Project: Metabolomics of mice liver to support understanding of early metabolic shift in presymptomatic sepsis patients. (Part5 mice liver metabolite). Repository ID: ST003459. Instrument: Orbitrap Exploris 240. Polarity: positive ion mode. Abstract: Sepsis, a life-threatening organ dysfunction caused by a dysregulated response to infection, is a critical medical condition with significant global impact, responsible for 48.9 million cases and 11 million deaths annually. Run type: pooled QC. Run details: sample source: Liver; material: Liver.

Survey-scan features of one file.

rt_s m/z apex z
566 344.226 3.1e5 -
566 293.172 2.7e5 -
566 288.217 1.9e5 -
566 741.457 1.8e5 2
566 413.251 1.7e5 -
566 282.279 1.5e5 -
566 443.241 1.2e5 -
566 397.271 4.5e5 1
566 719.445 2.7e5 2
567 376.342 8.5e5 -
567 341.305 7.9e5 1
567 697.432 4.5e5 2
567 518.324 4.2e5 -
567 364.227 2.1e5 -
567 267.268 1.5e5 -
567 349.181 1.4e5 -
568 371.327 1.4e6 1
568 675.419 5.6e5 2
568 87.077 3.2e5 -
568 393.309 2.3e5 -
568 209.190 1.2e5 -
568 653.406 8.9e5 2
569 592.373 1.3e6 1
569 615.455 2.3e5 2
569 444.807 1.3e5 -
570 631.393 1.2e6 2
571 258.243 9.1e5 1
571 660.489 1.6e5 -
572 616.462 2.4e5 -
572 601.440 1.6e5 2
572 636.399 1.0e6 1
572 572.437 2.0e5 -
573 425.215 1.0e6 1
573 107.070 9.7e5 -
573 329.160 8.0e5 1
573 269.209 2.8e5 -
573 280.225 2.5e5 -
573 264.253 2.4e5 -
573 433.776 1.9e5 -
574 528.411 2.3e5 -
574 361.222 2.0e5 -
574 115.038 1.5e5 -
574 484.384 2.4e5 -
574 297.242 1.4e5 -
575 291.253 9.3e5 1
575 680.425 8.2e5 1
575 600.468 6.9e5 1
575 494.324 4.5e5 -
575 308.279 3.9e5 -
575 396.332 2.9e5 -
575 440.358 2.6e5 -
575 335.279 2.4e5 -
575 279.232 1.3e5 -
576 284.331 6.1e5 1
576 352.306 2.2e5 -
576 408.254 1.6e5 -
576 468.788 1.2e5 -
576 330.337 6.7e5 -
576 936.568 5.0e5 1
576 644.494 2.4e5 -
577 455.288 1.1e6 2
577 892.541 8.5e5 1
577 724.451 4.9e5 1
577 253.216 2.1e5 -
577 298.274 1.5e5 -
577 341.172 2.8e5 -
577 320.243 1.9e5 -
577 579.426 1.7e5 -
578 848.516 1.1e6 1
578 768.477 2.0e5 -
578 298.347 1.5e5 -
579 433.274 4.3e5 -
579 452.280 1.7e5 -
579 115.039 1.5e5 -
579 422.311 1.2e6 1
579 405.285 9.0e5 1
579 375.290 4.9e5 2
579 387.274 2.1e5 -
579 366.777 1.9e5 -
580 593.442 2.5e5 2
580 121.101 1.6e5 -
580 332.279 1.4e5 -
581 716.437 1.3e6 1
581 185.117 9.9e5 -
581 231.159 7.4e5 -
581 397.304 4.1e5 2
581 496.306 2.6e5 -
581 325.178 2.4e5 -
581 227.164 2.3e5 -
581 139.112 2.1e5 -
581 199.133 2.0e5 -
582 672.411 1.0e6 1
582 540.332 3.8e5 -
582 557.413 1.6e5 -
582 301.216 1.3e5 -
583 441.330 1.6e5 -
583 628.384 7.6e5 1
584 318.264 6.0e5 -
584 584.358 4.8e5 1
584 177.112 1.8e5 -
584 70.073 1.4e5 -
585 444.362 4.1e5 1
585 372.347 3.8e5 -
585 394.330 2.5e5 -
585 541.335 1.3e5 -
585 449.318 1.5e5 -
587 343.295 2.1e5 -
587 535.400 1.3e5 2
587 267.268 1.2e5 -
588 267.194 1.6e5 -
589 227.201 2.8e5 -
589 406.120 2.3e5 -
589 209.190 1.8e5 -
591 571.429 2.3e5 2
591 214.217 2.3e5 -
591 383.141 2.3e5 -
591 240.232 1.3e5 -
593 189.112 1.2e5 -
594 343.332 6.8e5 1
595 289.237 1.9e5 -
595 311.219 1.5e5 -
596 513.387 1.5e5 -
597 276.290 1.5e5 -
597 412.379 1.4e5 -
597 285.242 3.6e5 -
597 329.211 1.9e5 -
597 243.195 1.7e5 -
597 614.448 1.5e5 -
597 356.352 1.4e5 -
597 127.112 1.3e5 -
598 590.322 3.1e5 -
598 570.421 1.4e5 -
599 371.101 3.0e5 1
599 445.120 2.4e5 -
599 463.131 1.1e6 1
599 480.157 2.6e5 -
599 297.082 2.5e5 -
599 526.395 1.6e5 -
599 438.342 1.2e5 -
599 446.121 1.2e5 -
600 223.064 2.1e5 -
600 482.369 1.5e5 -
600 167.055 1.3e5 -
601 549.416 2.1e5 -
601 115.039 1.4e5 -
601 566.322 3.7e5 1
601 358.241 1.4e5 -
602 782.569 2.5e5 1
602 367.251 2.2e5 -
602 687.244 1.6e5 -
603 542.322 1.1e6 1
603 400.342 1.7e5 -
603 272.258 1.2e6 1
603 294.240 3.0e5 -
603 502.293 2.3e5 -
603 549.918 1.8e5 -
603 309.240 1.3e5 -
604 353.230 3.3e5 -
606 115.039 1.5e5 -
608 360.362 1.7e5 -
609 228.232 1.0e6 1
609 250.214 1.5e5 -
611 321.240 1.3e5 -
612 299.258 8.3e5 1
612 313.274 4.9e5 1
612 281.247 1.4e5 -
615 320.316 2.1e5 -
615 303.289 1.8e5 -
616 261.242 5.1e5 1
616 326.269 1.4e5 -
616 568.340 5.3e5 1
617 363.172 7.2e5 1
617 385.154 4.2e5 -
617 305.269 1.6e5 -
617 311.295 1.5e5 -
618 194.115 4.7e5 -
618 527.403 2.1e5 -
618 394.214 1.5e5 -
618 352.246 1.2e5 -
618 283.263 3.9e5 -
618 325.235 1.6e5 -
621 544.340 3.8e5 1
621 370.295 1.8e5 -
621 399.272 1.2e5 -
624 520.340 9.5e5 1
624 414.321 1.2e5 -
625 570.356 2.0e5 1
626 441.329 1.2e5 -
627 364.342 4.9e5 1
627 487.210 2.0e5 -
627 347.316 1.7e5 -
627 471.236 4.3e5 1
627 444.299 3.3e5 -
627 449.254 3.1e5 -
628 371.101 4.6e5 1
629 776.572 1.3e5 -
631 228.232 4.3e5 -
631 505.390 1.3e5 -
631 543.340 1.3e5 -
631 314.269 1.8e5 -
